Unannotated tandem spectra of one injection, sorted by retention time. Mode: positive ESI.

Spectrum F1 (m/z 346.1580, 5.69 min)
FAINT: 123.1063; 173.0453; 217.1044. MODERATE: 91.0563; 105.0322; 119.0480; 149.0599; 164.0774; 219.2069. INTENSE: 163.0741.

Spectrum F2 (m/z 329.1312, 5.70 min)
FAINT: 91.0552; 120.0498; 155.1403; 327.2552; 327.3364. MODERATE: 105.0338; 119.0475; 164.0761. INTENSE: 149.0591; 163.0744.

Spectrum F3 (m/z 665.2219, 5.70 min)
FAINT: 333.2018; 339.1134; 353.1288; 365.1343; 509.8282; 637.2255. MODERATE: 338.1060; 352.1223. INTENSE: 337.1034; 351.1192.

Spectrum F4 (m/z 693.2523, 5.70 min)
FAINT: 155.0997; 317.1840; 367.1361; 455.2663; 483.2904; 536.3267. MODERATE: 351.1182; 352.1221; 366.1365. INTENSE: 365.1348.

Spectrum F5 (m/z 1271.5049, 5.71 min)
MODERATE: 589.3114; 911.3581; 1212.5078; 1267.5758. INTENSE: 911.4095; 1031.4412; 1151.4794; 1152.4888; 1211.5034; 1213.5089.

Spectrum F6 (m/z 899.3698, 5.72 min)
INTENSE: 91.0550; 133.1001; 145.1006; 173.0950; 181.1008; 479.2379; 539.2614; 599.2893; 659.3086; 895.4257.

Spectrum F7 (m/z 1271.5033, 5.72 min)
INTENSE: 530.3007; 1031.4491; 1091.4613; 1093.4670; 1151.4976; 1152.4818; 1211.5135; 1212.5098; 1267.5739; 1269.5824.

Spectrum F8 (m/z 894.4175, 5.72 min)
MODERATE: 109.1010; 167.0822; 207.1183; 237.1539; 337.2167; 517.2786; 539.2594; 890.4540. INTENSE: 817.3862; 818.3975.

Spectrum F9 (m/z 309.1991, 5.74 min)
FAINT: 107.0489; 181.1141; 267.1527; 275.1991; 291.1942; 292.1988. MODERATE: 123.0427; 194.1253; 293.2072. INTENSE: 193.1218.

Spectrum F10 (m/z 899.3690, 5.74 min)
MODERATE: 143.0816; 209.1305; 221.1336; 278.1953; 337.2167; 479.2288; 540.2652; 849.8547. INTENSE: 193.0990; 277.1949.

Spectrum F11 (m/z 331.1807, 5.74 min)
FAINT: 106.0379; 109.1003; 123.1240; 133.0656; 163.0710; 313.2723; 314.2739. MODERATE: 105.0332; 150.0622. INTENSE: 149.0589.

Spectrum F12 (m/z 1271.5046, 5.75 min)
MODERATE: 218.0986; 219.1157; 1032.4384; 1092.4652; 1152.4802; 1267.5714; 1268.5747. INTENSE: 1031.4454; 1151.4797; 1211.4969.

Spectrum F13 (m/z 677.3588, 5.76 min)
FAINT: 121.0984; 123.1152; 491.2970; 643.3883; 658.4481. MODERATE: 333.1970; 338.1129; 366.1357. INTENSE: 337.1057; 365.1342.

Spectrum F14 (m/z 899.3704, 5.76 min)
INTENSE: 131.0839; 139.0719; 143.0829; 184.0693; 277.1968; 313.1356; 417.2495; 419.2191; 479.2369; 897.4897.

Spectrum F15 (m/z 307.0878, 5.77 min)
FAINT: 245.1872; 263.1977. MODERATE: 117.0695; 153.0907; 163.0744; 165.0901; 171.1001; 273.1844; 292.1977. INTENSE: 291.1939.

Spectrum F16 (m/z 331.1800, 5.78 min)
FAINT: 107.0385; 111.0818; 119.0861; 148.9722; 150.0629; 259.2386; 299.1349; 313.2727. MODERATE: 105.0338. INTENSE: 149.0584.

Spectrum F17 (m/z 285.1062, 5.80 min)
FAINT: 133.1046; 137.0628; 154.0377; 195.1742; 213.1618. MODERATE: 105.0326; 164.0768; 251.1981; 271.2249. INTENSE: 163.0749.

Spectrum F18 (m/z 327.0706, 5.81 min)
MODERATE: 109.1015; 152.0611; 155.1040; 247.2025; 267.2644; 286.2781; 293.2087; 303.2874; 307.2657. INTENSE: 285.2758.

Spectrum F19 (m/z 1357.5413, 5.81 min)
MODERATE: 145.1036; 207.1153; 676.3615; 1117.4810; 1238.5223; 1299.5513. INTENSE: 1237.5237; 1297.5504; 1298.5493; 1353.6157.

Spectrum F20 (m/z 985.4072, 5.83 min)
MODERATE: 983.4759. INTENSE: 157.1025; 184.0712; 205.1021; 209.1305; 303.2049; 625.2956; 745.3406; 805.3465; 982.4630.

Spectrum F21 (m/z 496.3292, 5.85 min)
FAINT: 242.1832; 258.1073; 271.1833; 443.3232; 494.3785. MODERATE: 124.9982; 478.3322; 493.3164. INTENSE: 104.1065; 184.0727.

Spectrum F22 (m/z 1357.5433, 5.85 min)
MODERATE: 205.0985; 1057.4613; 1177.5144; 1178.5087; 1239.5149; 1299.5420; 1354.6218. INTENSE: 1237.5305; 1297.5474; 1298.5527.

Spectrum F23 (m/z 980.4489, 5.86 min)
MODERATE: 155.0840; 183.1186. INTENSE: 131.0839; 157.1002; 169.1026; 192.0877; 303.2062; 363.2340; 903.4187; 904.4241.

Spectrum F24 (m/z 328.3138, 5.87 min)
FAINT: 109.1001; 123.1173; 265.2475. MODERATE: 105.0331; 280.2971; 285.2772; 286.2785; 303.2893; 311.3181. INTENSE: 310.3101.

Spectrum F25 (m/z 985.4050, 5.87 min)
INTENSE: 145.0992; 221.1289; 303.2071; 363.2314; 625.3004; 671.4401; 686.3201; 904.4219; 981.4819; 982.4913.

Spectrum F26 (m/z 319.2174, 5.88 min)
MODERATE: 149.0547; 163.0718; 169.1030; 251.0435. INTENSE: 173.1315; 223.1512; 277.1648; 282.1119; 287.1870; 301.2119.

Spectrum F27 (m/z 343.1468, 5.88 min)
FAINT: 106.0386; 110.1096; 125.1374; 165.0829; 208.2184. MODERATE: 105.0329; 164.0786. INTENSE: 163.0751.

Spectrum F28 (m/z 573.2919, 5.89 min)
FAINT: 155.0085; 259.1502; 318.0625; 337.1054. MODERATE: 314.2752; 335.0707; 365.1333; 537.2808; 555.2945. INTENSE: 313.2722.

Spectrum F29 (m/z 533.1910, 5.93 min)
FAINT: 106.0370; 359.0732; 399.1085; 531.3615. MODERATE: 105.0332; 163.0737; 363.1292; 503.1371; 504.1418. INTENSE: 362.1265.

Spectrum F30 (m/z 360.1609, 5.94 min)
FAINT: 106.0366; 123.1195; 165.0785; 197.0880; 239.1635; 265.2637; 336.1623. MODERATE: 105.0333; 164.0778. INTENSE: 163.0750.

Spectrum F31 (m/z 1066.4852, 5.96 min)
MODERATE: 171.1140; 389.2386. INTENSE: 143.0862; 169.0952; 199.1083; 207.1158; 221.1330; 329.2217; 951.4154; 989.4702.

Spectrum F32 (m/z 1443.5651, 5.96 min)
MODERATE: 462.2773; 539.3141; 1263.5492; 1264.5375; 1323.5762. INTENSE: 1324.5874; 1383.5813; 1384.5890; 1385.5865; 1440.6584.

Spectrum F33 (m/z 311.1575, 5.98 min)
FAINT: 92.0251; 146.0675; 291.1944; 309.1283. MODERATE: 105.0331; 161.0968; 162.0966; 245.1890; 263.2019. INTENSE: 135.0432.

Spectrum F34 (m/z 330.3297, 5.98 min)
FAINT: 125.0929; 153.9883; 253.2224; 313.1811; 314.3235. MODERATE: 105.0334; 312.3232; 313.3290; 330.3331. INTENSE: 149.0583.

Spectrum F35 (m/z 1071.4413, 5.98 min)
INTENSE: 117.0701; 181.1006; 195.1130; 233.0749; 237.1599; 651.3162; 833.3734; 891.3989; 1067.4856; 1068.5120.

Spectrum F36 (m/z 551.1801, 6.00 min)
FAINT: 106.0372; 150.0625; 194.0889; 342.1086; 385.1274; 386.1237. MODERATE: 105.0326; 193.0850; 341.0996. INTENSE: 149.0593.

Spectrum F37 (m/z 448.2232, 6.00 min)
FAINT: 143.9889; 269.1602; 307.2247; 349.2421; 393.6715. MODERATE: 149.0579; 150.0656; 277.2122. INTENSE: 105.0323; 163.0749.

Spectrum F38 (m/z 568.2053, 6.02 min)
FAINT: 106.0372; 150.0634; 194.0869; 359.1099; 551.1970. MODERATE: 105.0327; 341.1002; 342.1039. INTENSE: 149.0590; 193.0850.

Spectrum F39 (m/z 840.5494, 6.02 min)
MODERATE: 155.0832; 179.1101; 295.1797; 483.2748; 564.8513. INTENSE: 147.0815; 365.1307; 823.5322; 824.5338; 838.4241.

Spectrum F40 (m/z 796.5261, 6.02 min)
MODERATE: 117.0716; 121.0676; 149.0947; 365.1381. INTENSE: 135.0791; 165.0862; 233.1895; 234.1911; 362.1178; 391.1904.

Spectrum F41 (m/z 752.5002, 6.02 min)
MODERATE: 105.0352; 131.0664; 233.1840; 365.1318; 391.2415; 454.2186; 507.7559; 514.7372; 750.1164. INTENSE: 735.4852.

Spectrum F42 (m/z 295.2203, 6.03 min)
FAINT: 239.2364. MODERATE: 135.1156; 149.1306; 180.1451; 235.1705; 257.2476; 259.2041; 278.2207. INTENSE: 179.1416; 277.2153.

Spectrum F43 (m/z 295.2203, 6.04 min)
MODERATE: 99.0787; 105.0703; 121.0984; 135.1151; 161.1304; 180.1449; 257.2487; 278.2207. INTENSE: 179.1420; 277.2142.

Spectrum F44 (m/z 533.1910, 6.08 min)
FAINT: 363.1284; 381.1006; 400.1141; 504.1411; 521.1484. MODERATE: 105.0332; 163.0745; 399.1111; 503.1376. INTENSE: 362.1273.

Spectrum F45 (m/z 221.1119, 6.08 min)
FAINT: 150.9859. MODERATE: 106.0378; 163.0745; 164.0788; 179.0017; 197.0135; 209.0669; 215.0227; 219.0433. INTENSE: 105.0333.

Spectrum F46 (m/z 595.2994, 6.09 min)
MODERATE: 105.0329; 111.0445; 201.1103; 378.1972; 473.2722; 577.2979. INTENSE: 177.0900; 273.1694; 377.1938; 401.2156.

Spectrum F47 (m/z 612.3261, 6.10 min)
MODERATE: 105.0327; 111.0434; 129.0550; 377.1942; 473.2720; 577.2971; 595.3082. INTENSE: 177.0902; 273.1689; 401.2168.

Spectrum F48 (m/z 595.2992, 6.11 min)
MODERATE: 105.0335; 163.0744; 201.1126; 273.1705; 427.2173; 473.2705; 577.2949. INTENSE: 177.0899; 377.1961; 401.2146.

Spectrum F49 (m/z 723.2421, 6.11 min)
FAINT: 227.1339; 283.1569; 301.1602; 362.1293; 384.1143; 549.2502; 721.4009. MODERATE: 382.1124; 383.1101. INTENSE: 381.1088.

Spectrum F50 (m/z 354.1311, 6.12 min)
MODERATE: 105.0495; 106.0342; 209.1518; 272.0975; 293.1297; 293.1816; 294.1216; 297.2123. INTENSE: 105.0320; 163.0739.

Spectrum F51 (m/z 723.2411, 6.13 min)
FAINT: 227.1273; 384.1101; 721.4401. MODERATE: 382.1098; 383.1092. INTENSE: 381.1099.

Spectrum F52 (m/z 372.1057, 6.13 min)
FAINT: 106.0354; 253.0160; 309.0965; 310.0930; 311.0550. MODERATE: 164.0773; 293.0313. INTENSE: 105.0333; 163.0748; 370.1125.

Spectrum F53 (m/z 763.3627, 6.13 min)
MODERATE: 163.0763; 221.0578; 365.1309; 419.0649; 422.2320; 435.0879; 436.0887; 437.0869; 761.2128. INTENSE: 421.2313.

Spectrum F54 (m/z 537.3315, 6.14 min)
MODERATE: 105.0337; 106.0365; 163.0745; 179.0013; 301.1008; 364.1239; 365.1260; 537.3354. INTENSE: 362.1283; 363.1290.

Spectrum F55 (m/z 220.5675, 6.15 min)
FAINT: 177.1017; 182.9758. MODERATE: 158.9723; 163.0735; 197.0131; 210.0673; 215.0215; 218.0700. INTENSE: 105.0324; 209.0646.

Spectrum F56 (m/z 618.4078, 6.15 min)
MODERATE: 138.0915; 156.1026; 420.3458; 439.3589; 456.3678; 457.3754; 600.4083; 601.3182; 601.4100. INTENSE: 438.3549.

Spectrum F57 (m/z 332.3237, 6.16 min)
FAINT: 123.1152; 138.1240; 154.0822; 235.0095; 245.2155. MODERATE: 105.0316; 150.0607; 240.2643; 277.0988. INTENSE: 149.0590.

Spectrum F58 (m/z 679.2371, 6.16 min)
FAINT: 105.0318; 133.0854; 243.0953; 337.2040; 338.1080; 339.1126; 367.1375. MODERATE: 337.1040; 366.1390. INTENSE: 365.1348.

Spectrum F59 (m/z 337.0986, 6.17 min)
FAINT: 105.0271; 189.0414; 233.1480; 239.2437; 263.8282; 312.1795; 313.0852; 321.0375; 328.6737. INTENSE: 337.1035.

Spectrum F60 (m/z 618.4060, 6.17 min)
MODERATE: 94.0649; 138.0894; 337.2039; 365.1390; 439.3590; 456.3671; 457.3705; 600.4119; 601.4120. INTENSE: 438.3554.

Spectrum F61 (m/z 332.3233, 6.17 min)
FAINT: 106.0364; 147.1241; 153.1237; 218.1428; 255.2032. MODERATE: 105.0329; 150.0645; 252.1191; 256.1792. INTENSE: 149.0583.

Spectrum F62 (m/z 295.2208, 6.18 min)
FAINT: 149.1313; 153.0905; 257.2452; 259.2034. MODERATE: 135.1162; 151.1107; 161.1328; 249.2189; 278.2183. INTENSE: 277.2152.

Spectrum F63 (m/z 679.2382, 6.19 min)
FAINT: 151.1129; 229.1596; 337.2000; 338.1073; 339.1098; 367.1389; 677.3834. MODERATE: 337.1040; 366.1365. INTENSE: 365.1348.

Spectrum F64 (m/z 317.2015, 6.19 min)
MODERATE: 105.0337; 119.0874; 131.0619; 150.0660; 179.1023; 180.1468; 245.2301; 263.2368; 295.0809. INTENSE: 149.0582.

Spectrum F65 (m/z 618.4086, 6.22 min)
MODERATE: 120.0818; 138.0901; 321.2412; 337.1041; 420.3467; 439.3592; 456.3652; 600.4084; 601.4091. INTENSE: 438.3561.

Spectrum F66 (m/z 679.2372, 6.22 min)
FAINT: 155.0708; 243.0966; 256.2316; 335.1225; 338.1077; 367.1399; 676.3641. MODERATE: 337.1053; 366.1391. INTENSE: 365.1352.

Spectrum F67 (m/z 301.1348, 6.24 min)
FAINT: 93.0751; 109.1015; 181.1621; 245.2254; 256.1726; 258.2451; 263.2332; 285.2794. MODERATE: 245.0764. INTENSE: 301.1390.

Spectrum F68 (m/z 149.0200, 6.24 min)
FAINT: 96.9606; 106.0358; 113.9583; 122.0299. MODERATE: 105.0327; 121.0273. INTENSE: 149.0229.

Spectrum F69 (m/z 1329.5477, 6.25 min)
MODERATE: 789.3766; 1090.4860; 1271.5580; 1272.5592. INTENSE: 1149.5089; 1209.5297; 1210.5223; 1269.5406; 1270.5773; 1325.6166.

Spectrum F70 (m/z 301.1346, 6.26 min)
MODERATE: 109.1042; 132.9715; 157.1001; 201.1896; 226.1877; 275.1520; 280.1283; 288.1276. INTENSE: 258.2480; 285.2786.

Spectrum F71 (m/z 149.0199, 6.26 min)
FAINT: 93.0348; 106.0353; 122.0277; 132.0035. MODERATE: 105.0315; 121.0269. INTENSE: 149.0223.

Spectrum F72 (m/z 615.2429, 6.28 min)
FAINT: 145.0981; 149.0224; 301.1394; 339.1088; 595.4035; 598.4335; 613.3274. MODERATE: 227.1996; 338.1067. INTENSE: 337.1035.

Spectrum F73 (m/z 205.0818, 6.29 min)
FAINT: 122.0321; 123.0797; 143.1361; 149.1299; 176.1002; 178.0155; 194.1043. MODERATE: 150.0251; 163.9381. INTENSE: 149.0223.

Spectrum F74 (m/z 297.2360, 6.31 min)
MODERATE: 121.0994; 123.1157; 125.0928; 151.1433; 275.2610; 277.2155; 280.2315. INTENSE: 169.1216; 257.2475; 279.2309.

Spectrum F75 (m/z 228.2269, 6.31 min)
MODERATE: 113.1342; 127.1537; 141.0837; 145.9307; 150.0540; 185.0990. INTENSE: 123.0810; 125.0960; 151.1103; 186.9550.

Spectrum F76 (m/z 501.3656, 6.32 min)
MODERATE: 147.1191; 246.1404; 314.2785; 423.3219; 439.3141; 484.3680. INTENSE: 227.1256; 245.1380; 313.2738; 483.3673.

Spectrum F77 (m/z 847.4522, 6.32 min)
MODERATE: 107.0847; 405.1318; 497.3163; 659.3696; 660.3547; 686.4232. INTENSE: 347.0951; 429.1716; 591.2224; 685.4072.

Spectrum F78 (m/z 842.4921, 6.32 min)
MODERATE: 125.0955; 314.2752; 429.1805; 483.3625; 502.3788; 591.2214. INTENSE: 227.1271; 245.1358; 313.2723; 501.3782.

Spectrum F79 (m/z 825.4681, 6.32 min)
MODERATE: 125.0960; 189.1082; 228.1289; 246.1417; 314.2755; 501.3754. INTENSE: 227.1275; 245.1368; 313.2726; 483.3662.

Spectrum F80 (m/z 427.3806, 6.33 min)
FAINT: 326.3295. MODERATE: 325.3273; 427.3868. INTENSE: 324.3251.

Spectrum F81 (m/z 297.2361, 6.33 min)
MODERATE: 95.0850; 109.1013; 123.1158; 127.1118; 153.1245; 257.2466; 277.2173. INTENSE: 169.1216; 279.2308; 280.2325.

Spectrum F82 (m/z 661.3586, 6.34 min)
MODERATE: 125.0907; 177.1187; 184.0751; 227.1243; 245.1368; 313.2709; 366.1376; 483.3691; 625.3908. INTENSE: 365.1337.

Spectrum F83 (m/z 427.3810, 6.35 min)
FAINT: 95.0864; 123.0444; 133.0701; 147.1149; 249.1820; 279.1974; 326.3336. MODERATE: 325.3263; 427.3855. INTENSE: 324.3245.

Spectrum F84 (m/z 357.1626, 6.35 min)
FAINT: 106.9880; 120.0874; 178.0922; 199.0611; 319.2442; 338.2907. MODERATE: 105.0328; 119.0465; 177.0894. INTENSE: 163.0751.

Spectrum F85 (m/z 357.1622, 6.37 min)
FAINT: 106.0380; 164.0796; 178.0935; 338.3394; 340.7159; 355.2798. MODERATE: 105.0319; 119.0475. INTENSE: 163.0747; 177.0899.

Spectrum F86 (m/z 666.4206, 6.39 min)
FAINT: 98.9836; 177.0928; 185.0754; 186.0758; 297.2431; 335.1923; 379.1553; 664.4568. MODERATE: 124.9999. INTENSE: 184.0727.

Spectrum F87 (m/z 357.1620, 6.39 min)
FAINT: 106.0339; 355.1071; 355.2812; 355.3683. MODERATE: 105.0329; 119.0469; 177.0903; 338.3379; 339.3431. INTENSE: 163.0740.

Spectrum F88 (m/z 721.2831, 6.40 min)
FAINT: 105.0311; 149.0620; 184.0749; 551.0540; 719.4184. MODERATE: 366.1306; 380.1519; 705.4692. INTENSE: 365.1311; 379.1481.

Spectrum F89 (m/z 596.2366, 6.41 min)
FAINT: 106.0370; 221.1152. MODERATE: 342.1024; 369.1306; 399.1441. INTENSE: 105.0328; 149.0590; 163.0744; 193.0858; 341.1002.

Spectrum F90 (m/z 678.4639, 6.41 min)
FAINT: 95.0851; 227.1276; 335.2614. MODERATE: 337.1047; 338.1074; 366.1354; 379.1501; 661.4503; 662.4492. INTENSE: 365.1348.

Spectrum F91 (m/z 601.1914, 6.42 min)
MODERATE: 138.0898; 233.0790; 261.1082; 440.3720; 584.4116; 593.9188; 598.4090. INTENSE: 365.1343; 422.3618; 423.3650.

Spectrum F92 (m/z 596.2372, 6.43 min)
MODERATE: 95.0826; 164.0769; 193.0834; 221.1146; 301.1393; 342.1064. INTENSE: 105.0325; 149.0590; 163.0737; 341.1004.

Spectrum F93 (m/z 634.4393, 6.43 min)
MODERATE: 138.0935; 182.0677; 309.1864; 491.2871; 618.4379; 619.4302. INTENSE: 337.1010; 365.1302; 454.3515; 617.4241.

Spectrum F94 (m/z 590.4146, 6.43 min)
MODERATE: 109.0647; 177.1090; 221.1332; 247.2007; 283.1881; 291.2301; 447.2581; 555.3982; 574.4048. INTENSE: 573.3993.

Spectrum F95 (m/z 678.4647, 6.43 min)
FAINT: 338.1075; 367.1401; 494.3295; 579.0392; 675.3999; 676.4360; 678.4727. MODERATE: 366.1393. INTENSE: 337.1040; 365.1348.

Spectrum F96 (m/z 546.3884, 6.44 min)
FAINT: 165.0892; 209.1116; 491.3285. MODERATE: 133.0840; 177.1132; 291.2321; 403.2306; 469.3393; 530.3761. INTENSE: 529.3701.

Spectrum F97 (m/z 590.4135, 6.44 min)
MODERATE: 177.1071; 221.1451; 247.2015; 253.1364; 295.1594; 317.2383; 447.2625; 588.3936. INTENSE: 573.4000; 574.4000.

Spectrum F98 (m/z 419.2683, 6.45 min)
FAINT: 106.0388; 219.1727; 381.2236. MODERATE: 105.0333; 149.0280; 164.0726; 221.1096; 417.2930. INTENSE: 163.0751; 419.2742.

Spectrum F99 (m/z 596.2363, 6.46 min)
FAINT: 369.1311. MODERATE: 164.0781; 193.0854; 221.1157; 341.1010; 342.1042; 399.1418. INTENSE: 105.0329; 149.0591; 163.0745.

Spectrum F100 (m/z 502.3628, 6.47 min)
FAINT: 341.2446. MODERATE: 121.0626; 133.0809; 147.0791; 291.2308; 359.2081; 360.2080; 407.3340; 486.3493. INTENSE: 485.3437.

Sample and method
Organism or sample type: Homo sapiens
MS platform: maXis
Study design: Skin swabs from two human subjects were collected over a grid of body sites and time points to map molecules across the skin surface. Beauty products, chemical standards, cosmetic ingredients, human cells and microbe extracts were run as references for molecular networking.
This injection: material: skin swab
Title: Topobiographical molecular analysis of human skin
